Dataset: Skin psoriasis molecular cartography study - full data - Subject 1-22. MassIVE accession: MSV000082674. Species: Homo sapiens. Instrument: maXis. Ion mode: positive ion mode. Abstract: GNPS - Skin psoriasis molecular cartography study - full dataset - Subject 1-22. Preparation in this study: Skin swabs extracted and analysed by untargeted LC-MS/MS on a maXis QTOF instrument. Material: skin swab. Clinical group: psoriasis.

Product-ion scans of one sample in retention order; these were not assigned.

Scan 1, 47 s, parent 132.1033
86.098 70
113.963 17
132.100 100

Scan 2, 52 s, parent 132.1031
86.096 23
89.034 16
132.100 100

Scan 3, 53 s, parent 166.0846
120.081 78
121.084 9
131.049 4
149.059 4
166.086 100

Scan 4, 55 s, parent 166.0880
103.053 3
120.081 81
121.085 7
149.059 5
166.086 100

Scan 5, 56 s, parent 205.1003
91.056 7
112.121 8
132.076 9
146.057 22
159.088 6
187.184 4
188.070 100
189.070 21

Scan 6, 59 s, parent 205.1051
117.006 5
117.059 5
123.946 7
140.001 5
140.994 3
143.999 4
169.022 4
169.086 4
170.063 4
170.087 5
181.950 3
188.070 100
189.070 13

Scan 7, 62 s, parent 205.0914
103.056 6
109.066 6
118.063 5
144.039 4
145.085 7
146.060 18
159.086 12
165.112 5
187.096 8
188.020 3
188.069 100
189.071 11

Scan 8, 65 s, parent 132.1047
89.296 24
113.964 100
126.965 75

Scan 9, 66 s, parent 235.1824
86.095 18
165.101 13
191.114 13
201.106 10
217.102 30
235.181 100

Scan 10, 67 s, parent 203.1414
110.068 8
124.967 7
132.092 4
139.961 8
159.083 10
170.056 8
180.017 12
185.137 10
188.071 100

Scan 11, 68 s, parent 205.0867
93.025 5
109.010 8
117.054 10
144.090 12
158.919 7
159.094 8
187.001 3
187.093 6
188.072 100
189.067 10

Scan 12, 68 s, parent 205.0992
101.060 3
146.063 9
188.070 100
189.072 15
190.077 3
205.096 38

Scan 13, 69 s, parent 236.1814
86.097 100
207.055 47
212.946 15
217.078 33
218.105 23
219.052 47
236.185 53

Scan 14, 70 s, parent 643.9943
228.037 12
415.209 3
486.970 5
522.774 4
589.129 4
605.210 6
644.000 100

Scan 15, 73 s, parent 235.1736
86.103 71
168.943 47
177.078 42
179.066 19
194.982 47
217.110 100
217.975 83

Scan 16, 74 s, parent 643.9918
125.035 77
343.034 62
372.959 49
432.951 100
463.050 77
519.804 72
641.396 72

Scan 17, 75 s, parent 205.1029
118.064 8
132.078 9
146.058 6
158.115 5
188.025 6
188.069 100
189.071 34

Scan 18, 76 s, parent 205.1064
159.094 10
188.069 100
189.076 15

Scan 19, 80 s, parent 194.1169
107.072 12
194.119 100

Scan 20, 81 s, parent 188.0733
126.096 6
146.065 12
148.020 8
165.980 5
170.011 8
170.057 5
177.979 6
188.070 100

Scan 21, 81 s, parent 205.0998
146.058 7
186.964 3
188.071 100
189.004 3
189.074 18
205.101 23

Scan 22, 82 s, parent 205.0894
109.065 7
144.081 7
146.063 14
147.061 7
163.940 7
169.078 5
187.000 5
187.093 6
188.071 100
188.123 5

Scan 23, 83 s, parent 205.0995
124.004 9
146.058 16
159.086 5
170.072 6
187.094 5
188.070 100
189.076 28

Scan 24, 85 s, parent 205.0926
118.065 4
144.044 4
146.060 8
147.063 5
159.093 12
160.083 7
170.059 5
181.953 4
188.070 100
189.074 17

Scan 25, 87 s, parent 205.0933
146.064 10
147.062 3
182.990 4
183.982 4
188.071 100
189.072 11
200.990 4

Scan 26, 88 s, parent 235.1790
86.095 25
125.031 7
143.111 5
194.947 4
235.183 100

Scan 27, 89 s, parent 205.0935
132.083 9
132.100 5
140.107 5
146.060 17
147.066 5
159.091 6
160.075 5
170.055 6
188.071 100
189.073 16
205.095 19

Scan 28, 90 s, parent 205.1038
103.046 4
132.079 4
146.060 9
159.091 5
170.061 4
188.071 100
189.075 16
205.101 27

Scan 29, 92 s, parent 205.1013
114.968 4
144.084 8
146.059 14
159.971 5
168.952 4
171.066 4
187.090 3
188.070 100
189.072 15

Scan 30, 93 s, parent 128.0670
110.006 32
128.069 100

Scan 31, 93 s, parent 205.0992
118.062 3
120.982 4
124.037 5
144.083 22
146.059 26
147.065 6
159.086 5
166.119 4
188.069 100
189.076 17
205.096 38

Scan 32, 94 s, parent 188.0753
128.953 30
144.045 23
146.061 100
147.060 21
159.874 8
160.032 31
169.090 50
177.020 26
181.953 34

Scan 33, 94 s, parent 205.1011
142.097 3
170.059 4
188.070 100
189.074 16

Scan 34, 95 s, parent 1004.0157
172.859 6
346.082 8
364.789 13
612.921 12
623.040 6
643.991 9
667.602 14
717.925 12
873.047 11
921.999 10
943.984 100
945.005 35

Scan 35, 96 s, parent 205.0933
118.064 3
144.082 4
146.061 20
147.061 3
159.090 3
162.954 3
170.054 4
188.070 100
189.078 10
205.097 18

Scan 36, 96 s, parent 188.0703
142.124 9
143.080 15
146.058 18
146.957 7
159.967 9
170.061 12
181.952 11
188.069 100

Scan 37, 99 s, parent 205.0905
118.068 7
146.061 11
147.069 5
158.003 3
159.087 3
170.069 5
186.122 3
186.955 4
187.087 3
188.070 100
189.075 30

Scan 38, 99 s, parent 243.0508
98.995 12
183.102 20
186.814 6
197.012 11
197.089 12
203.966 7
206.194 19
220.992 15
243.048 100

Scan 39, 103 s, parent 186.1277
102.977 89
117.062 61
143.080 66
143.994 100
146.058 84
151.001 65
158.099 84
159.974 72
181.123 75

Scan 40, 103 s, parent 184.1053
105.038 25
131.974 10
134.952 24
141.958 64
147.079 26
159.970 100
163.954 31
177.978 23
179.977 20
180.018 24
184.108 47

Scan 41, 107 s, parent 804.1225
181.082 19
183.099 100
184.106 21
185.110 9
468.896 5
515.917 4
583.875 5
600.842 5
622.019 4
644.017 18
645.037 8
669.097 4
681.988 3
717.051 6
763.052 6

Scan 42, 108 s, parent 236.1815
86.093 100
173.081 58
197.870 86
230.951 64

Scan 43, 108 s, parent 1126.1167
145.080 5
188.069 27
205.097 100
206.101 8
375.052 4
403.177 4
424.987 4
789.988 6
791.012 3
922.008 21
923.030 5
924.015 4

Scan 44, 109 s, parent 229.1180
162.009 12
163.941 27
178.984 8
183.108 25
184.118 9
204.964 15
206.986 16
212.957 9
219.025 9
229.115 100

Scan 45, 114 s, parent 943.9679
399.024 81
456.911 91
476.874 81
596.727 100
757.089 41

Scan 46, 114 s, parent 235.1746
86.096 100
207.054 15
216.036 19
217.103 15
218.119 25

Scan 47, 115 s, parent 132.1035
86.094 100
113.962 33

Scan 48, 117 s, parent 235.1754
86.096 11
109.063 4
150.945 5
152.931 9
172.098 4
217.106 8
235.179 100

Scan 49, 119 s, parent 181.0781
98.072 100
141.956 64

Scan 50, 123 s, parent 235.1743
86.095 100
199.135 28

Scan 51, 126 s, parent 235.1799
86.097 11
87.094 6
131.975 3
149.953 3
159.969 4
163.036 5
168.037 3
219.025 3
235.178 100

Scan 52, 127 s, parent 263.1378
99.043 92
193.126 52
203.091 92
205.048 57
219.168 100
237.087 77
247.060 75
257.247 52

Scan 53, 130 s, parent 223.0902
95.084 100
171.116 32
181.970 18
200.962 57
216.964 81

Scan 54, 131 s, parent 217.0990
133.930 4
144.080 44
144.101 6
165.084 5
170.115 9
171.086 8
174.969 7
181.121 8
183.100 55
187.922 5
188.063 7
201.067 10
217.096 100

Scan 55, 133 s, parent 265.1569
86.058 20
93.067 19
104.051 36
106.052 18
120.079 52
136.929 16
155.107 23
174.086 17
205.006 26
219.003 19
265.154 100

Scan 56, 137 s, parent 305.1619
129.053 75
161.058 77
179.074 100
220.854 28
223.090 48
264.913 37

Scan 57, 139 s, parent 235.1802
86.096 13
235.180 100

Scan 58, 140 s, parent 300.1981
89.057 10
97.099 15
99.119 9
177.110 16
185.079 5
197.080 10
213.074 10
225.118 11
241.915 6
262.911 8
283.176 100
284.173 15

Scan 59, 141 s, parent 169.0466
110.032 100
111.051 83
122.104 100
125.058 88

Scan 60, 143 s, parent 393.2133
167.066 8
249.108 20
259.081 21
260.089 3
266.033 15
307.147 10
311.053 10
332.058 9
335.128 10
345.191 8
357.318 13
365.074 17
369.052 20
376.129 15
391.124 15
393.208 100

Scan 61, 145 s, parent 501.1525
133.045 10
257.164 16
303.119 11
363.096 12
369.112 10
400.054 9
418.110 10
501.159 100

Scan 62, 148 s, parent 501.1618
168.032 8
235.181 3
283.157 5
337.181 6
340.971 2
341.236 4
376.978 4
470.145 4
501.155 100

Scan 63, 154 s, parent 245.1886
85.047 73
86.097 77
114.096 100
134.994 37
169.089 90
185.123 95
211.134 92
227.993 19
